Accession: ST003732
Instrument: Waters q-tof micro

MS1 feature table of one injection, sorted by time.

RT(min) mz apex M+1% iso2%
2.11 310.310 7.3e3 - -
2.19 319.299 1.5e3 - -
2.20 336.326 2.0e3 32 -
2.21 803.544 1.2e4 54 15
2.21 167.035 1.1e4 13 -
2.21 436.342 8.0e3 - -
2.21 279.160 6.8e3 - -
2.22 437.345 2.7e3 - -
2.22 666.369 2.0e3 - -
2.22 432.250 1.5e3 - -
2.22 621.310 4.4e3 42 -
2.23 659.266 2.9e3 39 -
2.23 679.369 1.8e3 - -
2.26 536.408 2.7e3 - -
2.27 393.295 4.2e3 33 -
2.27 129.055 1.7e3 - -
2.28 409.272 2.1e3 19 8
2.28 371.319 2.3e3 22 -
2.29 1027.591 2.8e3 - -
2.33 746.528 2.1e3 64 -
2.34 746.537 2.1e3 - -
2.39 298.311 2.2e3 33 -
2.39 722.532 2.8e3 60 -
2.40 494.359 2.7e3 34 -
2.41 746.538 1.5e3 - -
2.45 940.600 1.8e3 19 -
2.45 748.549 5.9e3 44 7
2.45 934.641 4.0e3 65 27
2.48 368.426 4.7e3 36 -
2.49 798.563 3.1e3 52 19
2.49 746.534 1.7e3 - -
2.50 459.301 2.0e3 40 -
2.50 504.361 1.6e3 - -
2.50 329.244 1.5e3 - -
2.52 734.534 2.0e3 47 19
2.59 774.561 3.0e3 45 -
2.62 822.484 6.1e3 - -
2.62 824.491 1.4e3 - -
2.63 823.489 2.4e3 - -
2.65 748.549 3.9e3 36 -
